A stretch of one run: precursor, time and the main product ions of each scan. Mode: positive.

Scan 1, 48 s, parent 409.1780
409.1755|100%
392.2547|94%
374.2463|25%
308.1985|30%
224.1383|4%
207.1113|5%

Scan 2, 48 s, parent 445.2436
445.2449|100%
428.8979|5%
428.1628|2%
428.1314|11%
427.3368|2%
410.1257|2%
406.9517|1%
367.9917|1%
360.9460|1%
339.0793|1%
318.9155|1%
271.2190|1%
271.2055|3%
267.0631|1%
253.1906|1%
208.9553|2%
195.0356|3%
157.1068|1%
59.0632|21%

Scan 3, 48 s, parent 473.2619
473.2625|100%
455.3353|1%
438.3297|1%
438.3076|1%
413.0712|2%
413.0320|1%
412.9658|6%
391.1782|1%
391.1591|4%
353.0052|2%
314.9892|1%
279.0938|4%
232.9942|1%
195.0358|7%
116.9662|2%
59.0628|20%

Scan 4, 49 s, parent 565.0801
505.0219|4%
371.0520|100%
353.0380|4%
329.0050|15%
268.9543|6%
195.0365|29%

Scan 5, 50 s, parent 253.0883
253.0920|10%
195.0372|100%
134.9788|7%
116.9681|71%
88.9389|3%
59.0631|36%

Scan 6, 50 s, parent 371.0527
371.0565|100%
353.0473|7%
329.0119|3%
328.9914|9%
315.1250|14%
311.1719|3%
310.9890|6%
310.9180|3%
282.2842|9%
268.2720|14%
195.0373|95%
193.0077|7%
184.8525|4%
165.1306|7%
134.9783|6%
116.9670|39%
114.9493|4%
88.9351|5%
85.0319|11%
59.0621|13%

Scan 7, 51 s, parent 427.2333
427.2352|100%
367.1066|3%
345.1144|2%
344.9781|2%
263.0893|2%
232.9919|42%
195.0354|4%
59.0624|34%

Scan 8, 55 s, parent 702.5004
702.4935|100%
700.7551|1%
700.2657|1%
685.4897|6%
685.4638|5%
684.8765|4%
503.2997|3%
415.2130|1%
355.0595|1%
345.9912|2%
272.2867|1%
272.2589|27%
261.1723|1%
233.1755|1%
175.1306|6%
163.0732|3%
87.0455|3%
59.0521|2%

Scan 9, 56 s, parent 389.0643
389.0619|5%
372.2007|4%
371.0540|20%
329.0113|4%
195.0355|100%
134.9774|5%
116.9676|32%

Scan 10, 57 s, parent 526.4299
526.4271|100%
509.3917|25%
491.3752|17%
491.3240|3%
473.3719|3%
463.3705|4%
455.3555|26%
453.1829|10%
453.1628|12%
452.1701|3%
452.1611|8%
437.3254|4%
406.1627|4%
405.9742|4%
397.1030|9%
396.1064|5%
327.2026|46%
283.1763|4%
272.2655|14%
249.1905|8%
133.0894|17%
89.0606|9%

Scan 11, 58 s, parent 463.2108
463.2110|100%
410.3176|4%
381.1107|1%
376.2623|12%
342.0114|7%
255.0613|2%
88.0753|5%
59.0729|7%
59.0620|16%

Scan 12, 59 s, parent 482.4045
482.4049|100%
465.3933|13%
465.3510|97%
447.3476|53%
447.3182|14%
429.3366|88%
411.3295|17%
411.2822|8%
387.3189|11%
385.3101|6%
315.2349|18%
305.2549|9%
288.2435|8%
283.1769|25%
282.2827|7%
279.2350|9%
279.2184|10%
272.2556|26%
195.0371|25%
179.1407|8%
177.1075|7%
89.0606|6%

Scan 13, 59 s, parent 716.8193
716.8215|100%
699.5222|2%
668.9456|5%
398.9077|8%
396.9304|10%
396.9047|12%
394.9116|14%
394.8925|4%
286.9443|12%
284.9460|12%
284.9307|2%
282.9328|5%
272.2545|12%
210.9466|4%
195.0363|31%
175.1260|3%
174.9825|6%
174.9720|15%
172.9766|32%
136.9975|2%
101.0577|3%
89.0580|5%

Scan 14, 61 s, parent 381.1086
381.1097|100%
364.3170|3%
346.9992|4%
320.9995|5%
278.9635|3%
260.9627|13%
257.1381|2%
239.1357|2%
239.0001|6%
210.9527|1%
200.9641|1%
195.0343|2%
172.9393|2%
154.9373|1%
144.0125|2%
98.9835|1%

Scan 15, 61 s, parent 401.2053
401.2009|100%
383.9594|9%
383.3290|9%
340.9724|2%
340.9307|2%
296.9540|19%
289.0615|3%
214.9584|7%
207.2044|3%
88.0755|3%
59.0629|61%

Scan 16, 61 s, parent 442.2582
442.2579|100%
407.2536|22%
327.2796|11%
324.2624|7%
322.1463|6%
321.9994|6%
272.2729|6%
272.2591|12%
259.9532|4%
100.1136|82%
83.0858|8%
59.0598|3%

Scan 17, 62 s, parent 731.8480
731.8541|13%
714.8217|100%
396.9116|7%
394.9080|12%
392.9118|3%
284.9428|8%
282.9452|6%
174.9726|3%
172.9770|13%

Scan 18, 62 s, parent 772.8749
772.8701|100%
59.0631|17%

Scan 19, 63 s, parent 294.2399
294.2407|100%
277.2066|6%
277.1805|7%
235.1762|4%
221.1151|9%
203.1053|10%
195.0340|71%
179.1025|2%
175.1045|3%
161.0970|19%
157.0500|5%
152.9886|2%
147.0791|4%
129.0691|3%
126.0519|2%
116.9687|32%

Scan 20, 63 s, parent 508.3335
508.3308|44%
491.3955|4%
491.3694|8%
491.2909|13%
473.3555|5%
455.3661|4%
449.1380|3%
413.3575|4%
379.1844|4%
272.2574|100%
237.0860|8%
196.0391|9%
195.0355|22%
116.9692|5%

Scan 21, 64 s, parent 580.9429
580.9354|100%
309.1357|6%
273.2612|19%
272.2448|5%
261.0965|7%
260.8605|5%
59.0618|89%

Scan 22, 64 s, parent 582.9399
582.9393|100%
565.0726|19%
389.0790|14%
389.0421|6%
371.0441|31%
297.1280|5%
297.1170|3%
195.0361|15%
59.0620|79%

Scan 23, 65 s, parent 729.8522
729.8545|14%
712.8215|100%
394.9088|11%
392.9129|10%
284.9480|5%
282.9450|10%
172.9766|14%

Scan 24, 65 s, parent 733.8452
733.8414|14%
716.8168|100%
398.9025|3%
396.9060|7%
394.9097|6%
286.9403|3%
284.9402|8%
282.9448|4%
174.9732|6%
172.9779|10%

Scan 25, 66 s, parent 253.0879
253.0916|14%
195.0359|100%
134.9792|6%
116.9679|53%
59.0629|31%

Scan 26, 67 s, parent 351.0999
351.0974|100%
321.2184|1%
295.0966|1%
277.0862|17%
259.0766|7%
249.0998|1%
233.0615|4%
232.9845|2%
221.0859|2%
203.0873|4%
193.1113|2%
193.0757|1%
193.0603|8%
133.0283|1%
73.0912|1%

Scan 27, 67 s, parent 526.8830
526.8817|100%
327.2018|55%
324.9092|6%
322.9118|12%
320.9364|9%
320.9048|15%
210.9444|7%
208.9557|17%
204.9722|5%
196.0516|5%
98.9873|24%
89.0608|3%

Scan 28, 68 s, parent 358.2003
341.0927|100%
300.2863|11%
297.9972|4%
274.9754|6%
265.0701|3%
256.9637|44%
247.0605|3%
196.9143|6%
167.0923|6%
91.0521|4%
59.0610|4%

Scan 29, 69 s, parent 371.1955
371.1971|55%
354.1766|6%
328.9991|6%
268.2627|10%
195.0362|9%
116.9672|8%
59.0621|100%

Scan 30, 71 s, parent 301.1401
301.1402|100%
284.2208|71%
259.0104|3%
240.9912|3%
180.9792|11%
165.9787|12%
116.0345|7%

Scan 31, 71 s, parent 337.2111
337.2118|37%
279.0901|29%
277.0196|6%
216.9473|12%
201.0395|8%
59.0625|100%

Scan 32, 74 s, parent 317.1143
317.1149|100%
300.2793|2%
300.2612|10%
282.2540|7%
282.2456|3%
264.2380|2%
256.9858|22%
256.9709|8%
256.9594|46%
246.2300|10%
196.9540|16%
196.9122|19%
172.9447|4%
148.1272|4%
124.1203|3%
98.9746|11%
54.9883|3%

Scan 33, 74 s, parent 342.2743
342.2785|47%
325.2831|9%
307.2712|7%
301.1429|100%
241.0181|3%
240.9855|13%
231.1992|3%
59.0624|55%

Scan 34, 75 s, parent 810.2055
810.2003|92%
616.1741|100%
557.1618|4%

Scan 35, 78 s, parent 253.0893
253.0912|15%
195.0355|100%
134.9770|8%
116.9676|81%
114.9535|3%
88.9366|4%
59.0626|41%

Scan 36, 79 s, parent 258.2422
258.2426|100%
240.2307|26%
230.2474|65%
217.0177|13%
212.2352|6%
98.9753|2%
57.0728|3%

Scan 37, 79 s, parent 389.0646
389.0624|9%
371.0555|23%
195.0352|100%
134.9768|4%
116.9675|26%

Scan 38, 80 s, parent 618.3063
618.3019|100%
582.2629|1%
559.1674|5%
558.2801|18%
558.1486|1%
520.3399|1%
502.2581|7%
500.1627|1%
499.2087|3%
473.2009|1%
455.1880|6%
443.1846|3%
439.1927|2%
424.3398|7%
337.2036|1%
319.1965|6%
296.0727|1%
282.0369|1%
236.9824|1%
162.9449|1%
104.1075|4%

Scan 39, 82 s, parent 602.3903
602.3900|4%
544.3371|100%
526.3303|5%
184.0723|13%
104.1074|6%

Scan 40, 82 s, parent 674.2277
674.2188|21%
616.1759|100%
614.1810|62%
557.1645|3%

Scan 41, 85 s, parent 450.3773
433.3498|26%
433.2046|100%
432.8895|3%
415.3234|5%
397.3205|4%
389.1848|6%
289.2340|3%
217.1799|5%
217.1054|3%
173.0807|4%
155.0707|16%
145.1224|19%
73.0663|16%

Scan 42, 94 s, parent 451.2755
451.2783|95%
434.3088|8%
434.2126|100%
434.1591|18%
433.3473|16%
424.7705|8%
415.3455|12%
408.9872|16%
405.3776|8%
391.2103|13%
391.1064|9%
391.0016|21%
390.9676|11%
371.3294|7%
331.1749|18%
330.9313|9%
289.1658|14%
271.1500|8%
195.0332|18%
155.0707|12%
85.0269|7%
59.0629|56%

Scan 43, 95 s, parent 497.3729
495.7492|3%
479.3307|27%
314.2769|3%
185.0762|30%
184.0733|100%
124.9993|6%
104.1075|10%
86.0973|5%

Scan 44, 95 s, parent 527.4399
527.4385|100%
518.3183|2%
510.3976|2%
510.3182|3%
486.3148|2%
478.3073|1%
469.3338|1%
455.1895|2%
426.1474|1%
333.1275|1%
328.2180|2%
328.1979|4%
327.2022|6%
313.2783|1%
300.2811|4%
195.0346|1%
184.0744|2%
134.0884|3%
133.0848|2%
104.1084|2%
89.0634|3%
59.0627|24%

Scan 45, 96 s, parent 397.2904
380.2076|100%
277.0459|18%
277.0172|27%
271.1549|44%
262.1581|52%
256.9597|73%
250.0679|26%
216.9644|8%
216.9457|24%
185.0934|29%
167.0744|14%
150.0217|99%
149.0363|26%
149.0249|94%
147.0835|20%
116.9640|18%
113.1454|43%
101.0567|22%
59.0618|25%

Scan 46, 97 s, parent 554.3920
554.3901|10%
496.3384|100%
478.3270|8%
184.0734|17%
104.1082|4%

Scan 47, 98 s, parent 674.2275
674.2269|23%
616.1733|100%
614.1793|39%
557.1576|5%

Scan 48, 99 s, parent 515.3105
515.3132|100%
513.6667|4%
496.3252|2%
485.7917|2%
485.7726|5%
478.3317|17%
478.2549|10%
475.2124|3%
449.2072|2%
431.2134|2%
431.1878|3%
419.1823|3%
316.9505|2%
313.2724|6%
240.1012|7%
236.9897|2%
192.9563|2%
184.0736|8%
163.0214|2%
162.9478|3%
104.1071|11%
86.0952|4%

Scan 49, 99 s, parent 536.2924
536.2950|100%
519.4060|6%
503.0945|2%
501.3992|2%
501.3820|1%
478.1890|1%
477.2163|15%
476.2184|3%
447.3680|1%
300.2889|13%
281.0566|4%
277.2090|1%
262.0897|1%
195.0485|1%
195.0338|2%
105.1064|1%
104.1062|6%
60.0845|1%

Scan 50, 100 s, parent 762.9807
762.9762|100%
760.5280|1%
703.2565|1%
703.2308|1%
658.2999|2%
616.2077|3%
616.1740|12%
569.3721|1%
569.3401|2%
534.3033|3%
518.3220|1%
515.3422|1%
515.3132|8%
496.3588|1%
496.3147|2%
485.8017|1%
478.3265|6%
475.2162|1%
313.2865|1%
184.0738|1%
104.1068|5%

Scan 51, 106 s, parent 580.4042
522.3543|100%
504.3449|5%
184.0723|21%

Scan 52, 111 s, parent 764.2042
764.1964|65%
617.1971|4%
617.1771|10%
616.1738|6%
570.1687|100%
568.3468|3%
511.1572|4%

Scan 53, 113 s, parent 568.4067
510.3543|100%
509.2614|3%
508.7147|3%
492.3423|5%
184.0731|41%

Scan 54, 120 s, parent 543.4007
543.3993|100%
525.3752|1%
490.4360|1%
487.1617|20%
485.3003|1%
485.1324|2%
484.2034|1%
483.2602|2%
483.2365|1%
483.1963|25%
483.1077|1%
473.2820|1%
473.2598|2%
455.1213|1%
439.1638|3%
349.2632|2%
349.2032|3%
325.2173|6%
325.1997|1%
319.1879|2%
280.9827|1%
217.0139|3%

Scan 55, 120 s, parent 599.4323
599.4335|79%
337.2040|12%
319.1943|100%
59.0626|4%

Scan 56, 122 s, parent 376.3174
376.3167|100%
359.3235|3%
359.3102|6%
359.0083|3%
341.3303|8%
341.3073|14%
341.2814|3%
341.2576|6%
335.1831|8%
323.1909|1%
315.9990|11%
302.1806|3%
274.9917|8%
267.2643|8%
256.9800|7%
256.9638|14%
196.9112|2%
182.1897|3%
137.1438|4%
97.1047|3%

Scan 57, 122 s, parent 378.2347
378.2333|47%
319.2249|7%
319.1961|92%
319.1710|5%
279.0936|100%
275.9821|9%
262.2531|6%
257.9694|22%
256.9680|4%
256.9577|16%
255.9757|8%
201.0414|6%
195.0451|12%
184.1405|3%

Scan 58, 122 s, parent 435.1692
435.1667|100%
399.3458|6%
379.1161|6%
379.1021|6%
375.2349|5%
374.9996|25%
319.1857|3%
314.9939|5%
314.9850|16%
256.9695|6%
253.0814|5%
241.1620|6%
229.0016|67%
195.0451|9%
195.0343|4%
183.0532|4%
183.0385|26%
165.0316|21%
159.0235|7%
147.0178|5%
117.0084|11%
83.0504|4%

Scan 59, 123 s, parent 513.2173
496.3907|6%
495.3639|31%
495.3423|17%
494.3497|23%
492.3537|17%
457.1980|8%
457.1722|31%
457.1420|100%
453.3105|8%
453.2834|8%
409.1966|10%
319.2273|14%
232.9829|10%
187.0809|14%
186.0780|76%
185.0755|42%
184.0724|95%
106.1116|10%
105.1092|20%
104.1070|24%
87.1026|8%
86.1074|6%

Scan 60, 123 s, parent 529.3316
529.3312|100%
499.7908|19%
492.3580|6%
492.3378|11%
489.2277|5%
473.1346|6%
469.0765|4%
446.2079|1%
445.2078|8%
335.2099|11%
335.1314|5%
335.1107|1%
327.2996|3%
327.2682|3%
195.0375|5%
162.9465|7%
104.1079|11%
86.0980|2%
59.0782|2%

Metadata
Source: Homo sapiens
Treatment: electroconvulsive therapy
Time: baseline before first ECT
Method: QTOF positive mode
Material: blood plasma
Clinical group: treatment-resistant depression
Data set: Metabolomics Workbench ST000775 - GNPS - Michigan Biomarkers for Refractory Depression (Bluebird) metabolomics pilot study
